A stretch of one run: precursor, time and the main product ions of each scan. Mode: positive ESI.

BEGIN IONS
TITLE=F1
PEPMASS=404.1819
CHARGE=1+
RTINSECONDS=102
70.065 100
404.180 41
112.087 18
123.044 9
191.070 8
END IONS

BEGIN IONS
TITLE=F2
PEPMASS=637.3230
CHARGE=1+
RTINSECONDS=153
344.173 100
343.165 49
637.322 46
271.144 15
285.160 12
469.257 10
211.123 6
512.237 5
329.150 4
END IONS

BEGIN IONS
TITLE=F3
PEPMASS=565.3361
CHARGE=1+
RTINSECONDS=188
118.086 100
300.183 43
299.175 34
424.259 5
297.160 5
338.331 4
END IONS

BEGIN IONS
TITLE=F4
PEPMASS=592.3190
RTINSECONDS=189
467.236 100
300.142 81
299.138 71
592.318 47
466.235 31
300.178 9
407.217 8
334.190 7
271.146 6
372.976 6
END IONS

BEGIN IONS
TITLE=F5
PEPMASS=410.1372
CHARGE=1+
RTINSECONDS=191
289.027 100
288.024 68
321.053 48
260.029 30
261.031 30
410.135 25
320.051 21
367.095 19
349.085 15
284.130 8
END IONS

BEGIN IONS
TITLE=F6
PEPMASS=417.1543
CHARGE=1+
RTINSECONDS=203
310.103 100
265.069 26
292.119 16
232.097 13
311.112 8
END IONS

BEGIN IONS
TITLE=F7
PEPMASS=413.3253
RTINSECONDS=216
112.076 100
161.133 77
273.221 62
242.066 60
298.093 58
241.063 57
84.081 57
107.086 51
255.211 50
147.080 46
END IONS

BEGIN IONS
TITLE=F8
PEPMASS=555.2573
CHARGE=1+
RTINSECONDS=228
555.259 100
495.238 56
537.249 50
493.260 20
451.250 11
435.218 8
135.896 8
94.125 7
408.233 7
448.937 6
END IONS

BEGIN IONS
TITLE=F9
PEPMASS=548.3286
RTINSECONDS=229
300.182 100
299.175 53
548.327 29
301.186 25
271.145 9
425.268 7
213.969 7
426.271 7
423.246 7
424.259 6
END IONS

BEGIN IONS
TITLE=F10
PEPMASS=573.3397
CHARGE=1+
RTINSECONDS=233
573.340 100
448.256 72
323.172 53
148.073 30
202.084 11
404.266 8
271.177 5
315.168 5
269.161 5
281.162 3
END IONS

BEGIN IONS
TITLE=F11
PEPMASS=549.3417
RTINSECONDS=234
300.183 100
549.340 63
299.175 48
425.268 11
227.154 8
424.257 6
271.145 6
241.168 5
285.158 5
226.145 4
END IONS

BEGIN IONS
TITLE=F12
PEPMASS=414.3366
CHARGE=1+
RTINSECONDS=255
414.339 100
161.132 12
112.075 11
84.081 11
107.086 9
147.117 9
95.085 8
121.101 7
321.258 6
273.221 6
END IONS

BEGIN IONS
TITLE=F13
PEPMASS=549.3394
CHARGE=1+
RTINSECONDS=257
549.338 100
300.184 33
299.175 20
467.325 6
531.348 6
85.053 6
425.270 6
410.272 5
83.024 5
169.833 5
END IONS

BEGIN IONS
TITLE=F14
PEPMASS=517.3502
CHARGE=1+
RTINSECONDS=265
517.352 100
118.086 28
400.357 15
407.947 7
440.174 7
95.957 6
END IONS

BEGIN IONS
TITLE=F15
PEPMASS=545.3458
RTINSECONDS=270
545.348 100
420.227 37
421.236 35
255.149 12
361.213 10
422.241 10
406.214 9
348.207 9
211.122 6
362.223 6
END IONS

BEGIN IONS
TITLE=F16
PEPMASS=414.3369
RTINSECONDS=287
396.326 100
161.133 79
95.085 65
147.117 61
70.065 58
105.069 53
373.086 52
145.101 51
273.836 47
335.182 44
END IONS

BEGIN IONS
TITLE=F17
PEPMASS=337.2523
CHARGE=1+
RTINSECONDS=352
337.250 100
319.242 42
309.257 31
209.132 22
145.101 18
255.174 17
227.143 16
171.117 15
143.086 14
95.085 13
END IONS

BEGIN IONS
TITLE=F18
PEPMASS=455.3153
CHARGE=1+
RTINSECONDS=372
455.310 100
189.164 50
177.164 46
219.138 38
119.085 37
173.133 35
95.085 34
121.101 34
109.101 33
187.148 32
END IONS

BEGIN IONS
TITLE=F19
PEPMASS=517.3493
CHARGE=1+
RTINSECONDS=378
517.350 100
251.017 18
104.107 14
367.215 11
458.238 5
433.331 4
291.050 4
276.027 3
78.033 3
106.856 3
END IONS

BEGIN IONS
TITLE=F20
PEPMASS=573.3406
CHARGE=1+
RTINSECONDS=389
202.084 100
315.168 73
327.168 48
573.341 38
148.073 25
146.058 20
281.162 6
END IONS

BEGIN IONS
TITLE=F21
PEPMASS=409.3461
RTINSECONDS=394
356.267 100
338.256 44
374.277 37
320.245 10
214.167 7
107.086 6
119.085 5
95.086 5
133.101 5
81.070 4
END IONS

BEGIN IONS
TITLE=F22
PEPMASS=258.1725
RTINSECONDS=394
258.173 100
243.149 82
229.133 14
228.126 13
214.110 12
121.089 9
215.154 7
227.118 5
104.107 4
159.092 4
END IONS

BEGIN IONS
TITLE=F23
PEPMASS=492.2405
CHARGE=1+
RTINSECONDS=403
449.198 100
172.952 71
154.942 42
210.967 37
228.979 36
190.962 26
136.931 22
492.243 21
431.187 15
197.984 11
END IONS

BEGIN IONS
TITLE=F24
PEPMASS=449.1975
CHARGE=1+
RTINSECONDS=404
172.952 100
449.198 100
154.941 49
228.978 38
210.968 34
190.963 32
136.931 19
431.186 9
393.170 6
313.206 5
END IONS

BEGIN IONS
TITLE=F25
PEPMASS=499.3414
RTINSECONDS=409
184.074 100
186.078 59
185.077 57
86.096 40
342.676 19
125.000 18
87.100 15
END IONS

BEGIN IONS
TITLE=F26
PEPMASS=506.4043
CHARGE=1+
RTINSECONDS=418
104.107 100
506.405 66
132.102 16
73.029 6
END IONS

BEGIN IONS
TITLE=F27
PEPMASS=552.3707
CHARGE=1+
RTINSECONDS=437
151.075 100
191.106 33
413.340 22
205.122 17
177.091 13
165.091 11
95.085 8
163.076 6
525.382 5
264.723 4
END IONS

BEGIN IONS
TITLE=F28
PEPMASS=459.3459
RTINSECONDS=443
165.091 100
459.343 55
81.070 32
95.085 31
109.101 26
149.096 15
123.116 13
441.335 12
107.085 12
177.091 12
END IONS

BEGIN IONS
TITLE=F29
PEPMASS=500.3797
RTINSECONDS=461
500.375 100
337.271 35
470.369 9
319.352 3
372.940 3
426.863 2
175.996 2
END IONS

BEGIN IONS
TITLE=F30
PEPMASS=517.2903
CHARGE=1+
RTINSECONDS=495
517.286 100
176.992 46
251.029 33
425.242 16
195.003 16
95.085 3
127.168 2
484.353 2
316.282 2
258.292 2
END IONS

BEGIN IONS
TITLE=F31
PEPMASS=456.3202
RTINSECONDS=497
456.320 100
321.277 34
165.091 7
109.101 4
95.086 4
END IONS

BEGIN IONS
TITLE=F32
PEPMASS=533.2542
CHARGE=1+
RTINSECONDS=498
459.218 100
172.952 86
533.253 56
477.228 53
154.942 51
441.207 34
190.963 28
136.931 20
228.979 17
149.012 9
END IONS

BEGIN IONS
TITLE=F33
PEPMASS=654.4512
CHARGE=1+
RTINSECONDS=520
336.175 100
337.182 12
354.189 12
72.937 10
90.948 10
334.158 10
151.976 9
283.098 8
355.193 7
265.089 7
END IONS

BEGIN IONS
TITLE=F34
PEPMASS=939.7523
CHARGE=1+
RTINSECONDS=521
339.220 100
639.486 53
357.231 47
321.210 39
375.240 4
END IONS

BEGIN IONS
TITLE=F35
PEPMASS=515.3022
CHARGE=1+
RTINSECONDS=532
351.220 100
497.318 88
333.210 81
515.304 56
479.312 18
433.226 10
203.021 10
345.210 8
363.220 7
382.970 5
END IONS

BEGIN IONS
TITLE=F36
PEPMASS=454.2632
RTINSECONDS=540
431.247 100
449.257 82
85.028 37
413.231 9
END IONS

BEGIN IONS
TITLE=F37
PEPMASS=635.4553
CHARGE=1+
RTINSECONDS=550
355.215 100
337.205 42
635.455 33
373.226 14
END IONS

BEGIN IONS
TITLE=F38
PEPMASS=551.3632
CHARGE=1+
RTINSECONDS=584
90.948 100
131.987 98
72.937 88
113.976 73
151.977 68
282.128 59
71.930 42
129.971 39
319.157 37
314.119 33
END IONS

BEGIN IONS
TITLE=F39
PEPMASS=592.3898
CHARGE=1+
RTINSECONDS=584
282.128 100
90.948 92
72.937 84
131.987 70
151.977 60
113.976 59
129.971 48
301.146 44
314.117 43
71.930 43
END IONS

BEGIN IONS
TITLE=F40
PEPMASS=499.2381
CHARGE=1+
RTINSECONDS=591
458.211 100
476.222 54
307.135 21
308.146 10
327.164 9
325.145 8
309.150 6
458.274 6
271.100 5
326.158 5
END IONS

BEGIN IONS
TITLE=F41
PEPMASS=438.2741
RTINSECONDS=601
438.273 100
275.198 49
113.000 4
95.085 3
394.288 3
END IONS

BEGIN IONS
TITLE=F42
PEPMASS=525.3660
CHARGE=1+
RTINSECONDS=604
525.365 100
165.091 12
184.073 11
335.926 9
81.070 8
359.226 7
360.942 7
393.256 7
140.824 7
82.032 6
END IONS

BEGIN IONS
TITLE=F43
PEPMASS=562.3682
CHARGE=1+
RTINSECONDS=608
308.143 100
90.948 29
72.937 27
251.073 26
151.977 25
306.128 22
131.987 21
269.083 21
256.074 20
113.976 19
END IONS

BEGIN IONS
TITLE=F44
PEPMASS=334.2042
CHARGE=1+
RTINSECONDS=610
311.189 100
293.178 27
329.200 15
278.154 6
END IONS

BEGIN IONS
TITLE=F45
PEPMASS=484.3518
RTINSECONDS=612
484.352 100
321.276 25
85.028 1
END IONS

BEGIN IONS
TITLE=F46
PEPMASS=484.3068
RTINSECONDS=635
484.304 100
321.276 95
380.318 10
98.071 9
133.141 9
END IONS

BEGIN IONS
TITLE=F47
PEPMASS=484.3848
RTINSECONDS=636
484.379 100
321.277 45
91.285 3
448.976 3
121.323 2
END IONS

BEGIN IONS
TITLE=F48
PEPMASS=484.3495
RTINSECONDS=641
484.348 100
321.276 25
202.061 4
109.101 3
97.125 2
125.976 2
154.132 2
END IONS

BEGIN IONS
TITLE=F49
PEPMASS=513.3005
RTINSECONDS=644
513.296 100
142.026 94
256.263 8
143.029 6
169.191 4
337.364 4
70.066 4
330.237 4
END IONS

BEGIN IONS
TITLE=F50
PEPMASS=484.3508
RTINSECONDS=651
321.276 100
176.183 11
102.004 11
END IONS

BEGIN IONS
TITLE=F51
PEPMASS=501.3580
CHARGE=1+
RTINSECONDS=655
501.353 100
483.344 18
321.277 10
368.121 6
145.100 6
95.086 5
240.953 5
392.396 5
224.789 4
76.956 4
END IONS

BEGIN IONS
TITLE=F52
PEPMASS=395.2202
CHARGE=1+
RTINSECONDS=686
331.177 100
174.990 93
189.005 64
349.188 61
116.972 55
173.011 41
116.984 38
131.000 38
177.006 37
313.168 32
END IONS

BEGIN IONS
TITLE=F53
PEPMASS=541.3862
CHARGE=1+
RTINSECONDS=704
541.386 100
256.265 12
311.294 8
312.298 6
284.297 5
351.130 5
333.415 5
231.256 5
95.085 4
380.281 4
END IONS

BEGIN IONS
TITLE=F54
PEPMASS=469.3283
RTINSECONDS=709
443.351 100
425.341 67
187.037 41
149.963 25
255.905 25
89.060 24
295.826 23
END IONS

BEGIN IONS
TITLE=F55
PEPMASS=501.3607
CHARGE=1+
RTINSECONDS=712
457.366 100
219.063 95
483.344 83
175.073 58
81.070 36
165.091 35
442.092 33
313.991 31
121.903 31
319.085 30
END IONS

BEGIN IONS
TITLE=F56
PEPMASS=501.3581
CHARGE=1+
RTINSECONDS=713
501.352 100
219.063 21
457.365 18
483.343 8
230.918 6
128.977 5
86.099 5
END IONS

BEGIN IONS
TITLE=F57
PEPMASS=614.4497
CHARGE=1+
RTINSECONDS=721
614.450 100
138.052 18
517.397 12
420.342 7
440.864 5
392.412 5
430.434 5
142.175 4
END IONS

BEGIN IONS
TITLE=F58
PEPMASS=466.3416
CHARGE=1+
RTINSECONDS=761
466.341 100
126.022 11
81.070 9
303.268 7
311.213 5
269.136 5
306.340 5
93.025 4
END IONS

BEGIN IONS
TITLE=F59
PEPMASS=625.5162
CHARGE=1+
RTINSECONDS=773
625.516 100
115.087 11
70.066 11
311.294 7
341.360 6
340.359 6
288.252 4
END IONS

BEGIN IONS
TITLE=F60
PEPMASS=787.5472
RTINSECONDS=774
184.073 100
787.548 43
395.256 28
86.097 22
124.999 12
185.076 10
END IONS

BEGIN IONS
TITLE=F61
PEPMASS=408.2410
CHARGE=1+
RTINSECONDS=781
189.005 100
367.214 87
174.990 65
203.021 54
185.011 45
199.026 40
131.000 38
365.199 25
143.000 25
213.042 23
END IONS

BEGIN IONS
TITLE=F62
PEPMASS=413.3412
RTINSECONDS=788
413.335 100
109.065 59
97.065 51
81.070 26
83.086 25
133.101 14
253.195 12
157.101 11
109.101 11
147.116 10
END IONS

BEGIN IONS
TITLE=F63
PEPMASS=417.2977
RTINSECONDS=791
417.296 100
385.273 45
120.089 22
119.086 20
242.762 10
281.020 8
84.959 7
274.950 6
END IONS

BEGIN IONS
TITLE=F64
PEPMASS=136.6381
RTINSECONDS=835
81.070 100
95.086 76
109.076 47
91.054 41
81.078 34
90.001 29
END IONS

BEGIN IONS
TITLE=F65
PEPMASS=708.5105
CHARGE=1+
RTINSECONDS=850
495.265 100
607.391 77
327.078 74
439.203 61
663.453 60
551.327 55
383.140 47
496.267 5
251.046 5
440.206 4
END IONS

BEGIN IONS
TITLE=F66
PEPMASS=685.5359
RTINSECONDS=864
685.538 100
403.282 48
125.021 5
113.059 2
END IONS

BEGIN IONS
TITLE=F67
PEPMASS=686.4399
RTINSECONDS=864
686.436 100
403.281 73
404.285 30
125.021 12
89.974 3
END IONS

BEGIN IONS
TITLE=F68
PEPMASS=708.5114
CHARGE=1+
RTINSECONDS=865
495.265 100
607.388 59
327.078 59
551.328 54
439.204 54
663.453 44
383.141 42
108.079 7
440.771 7
545.418 6
END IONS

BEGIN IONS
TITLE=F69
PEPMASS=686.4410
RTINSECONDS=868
403.281 100
686.435 72
404.286 47
125.021 17
113.060 7
593.845 7
405.298 6
324.660 5
END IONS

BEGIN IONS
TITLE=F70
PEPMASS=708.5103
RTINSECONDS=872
607.389 100
495.265 96
439.204 81
327.079 65
551.330 61
383.140 58
663.447 45
91.057 42
691.198 22
101.106 20
END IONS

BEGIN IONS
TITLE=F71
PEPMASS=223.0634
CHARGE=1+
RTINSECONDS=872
223.063 100
155.975 27
112.967 25
193.918 22
121.039 21
91.058 21
121.013 19
END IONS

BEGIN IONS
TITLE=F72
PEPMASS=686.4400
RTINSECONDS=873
403.282 100
686.436 81
404.284 40
125.021 17
405.299 14
537.848 9
318.722 8
212.984 8
382.210 8
END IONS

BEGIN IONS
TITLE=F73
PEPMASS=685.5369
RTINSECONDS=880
685.538 100
403.282 37
405.297 12
628.233 6
588.601 6
248.951 5
125.020 5
END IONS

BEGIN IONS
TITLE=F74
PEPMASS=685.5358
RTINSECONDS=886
685.537 100
401.267 32
403.282 19
413.239 13
120.003 9
655.456 8
364.014 6
125.021 6
END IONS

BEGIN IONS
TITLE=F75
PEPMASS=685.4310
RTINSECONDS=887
685.435 100
401.267 48
413.238 28
403.282 24
655.464 17
295.324 13
287.194 12
120.002 10
489.778 10
286.212 9
END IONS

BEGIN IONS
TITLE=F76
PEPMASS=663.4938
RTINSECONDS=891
495.265 100
327.077 86
663.497 79
551.326 79
439.202 78
383.139 52
607.391 41
251.047 14
576.457 11
421.264 6
END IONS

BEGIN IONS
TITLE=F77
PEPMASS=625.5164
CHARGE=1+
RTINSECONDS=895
625.518 100
340.359 11
618.681 7
115.075 7
71.100 5
END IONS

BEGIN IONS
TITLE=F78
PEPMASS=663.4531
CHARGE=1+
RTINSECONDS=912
495.266 100
551.328 82
439.203 75
327.078 71
383.141 49
607.388 46
537.866 7
251.046 7
454.279 7
621.482 6
END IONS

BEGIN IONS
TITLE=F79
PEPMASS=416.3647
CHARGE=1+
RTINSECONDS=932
151.075 100
416.364 66
150.067 21
191.106 20
152.083 8
123.080 7
122.073 6
119.085 5
END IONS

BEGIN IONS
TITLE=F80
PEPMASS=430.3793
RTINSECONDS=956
165.091 100
430.380 69
164.083 38
90.977 23
226.952 13
136.088 10
158.964 9
205.123 9
137.096 8
121.065 5
END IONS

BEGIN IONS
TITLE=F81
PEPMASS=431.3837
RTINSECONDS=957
165.091 100
431.383 84
90.977 48
166.094 46
164.083 35
226.951 24
158.964 19
136.088 10
205.122 9
206.125 8
END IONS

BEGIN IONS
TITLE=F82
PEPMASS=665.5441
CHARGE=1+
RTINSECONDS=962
623.541 100
81.070 80
95.086 75
79.054 66
605.532 45
93.070 43
91.054 42
256.009 37
83.050 37
353.713 36
END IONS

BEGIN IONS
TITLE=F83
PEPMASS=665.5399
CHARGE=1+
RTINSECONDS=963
665.534 100
81.070 21
95.086 13
605.523 10
297.155 8
143.085 8
304.172 7
655.097 7
342.095 7
END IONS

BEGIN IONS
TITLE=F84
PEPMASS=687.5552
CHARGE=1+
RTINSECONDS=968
687.551 100
405.296 34
669.495 14
484.706 7
142.019 7
128.040 6
172.955 6
164.796 6
201.088 6
END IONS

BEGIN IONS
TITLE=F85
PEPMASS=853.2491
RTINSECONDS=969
91.057 100
73.047 35
357.066 30
285.010 27
299.062 24
355.070 23
356.069 21
300.063 18
225.042 17
358.067 17
END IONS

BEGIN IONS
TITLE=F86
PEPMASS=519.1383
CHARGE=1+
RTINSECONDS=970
299.062 100
167.055 48
91.057 39
344.976 26
283.030 20
73.047 16
149.045 14
281.051 12
239.095 10
415.036 9
END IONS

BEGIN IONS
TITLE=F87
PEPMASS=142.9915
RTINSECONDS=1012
79.018 100
118.967 39
70.013 30
88.023 22
119.968 6
119.975 4
END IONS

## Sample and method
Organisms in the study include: Homo sapiens, Solanum lycopersicum
Instrument: Q Exactive
Sample: material: mixture of extracts; method: C18-polar chromatography, positive mode, Q Exactive; group: mixture percent fecal 1_fecal 2_tomato_serum: 0_75_0_25; extract: 70/30 methanol/water, SPE
Study: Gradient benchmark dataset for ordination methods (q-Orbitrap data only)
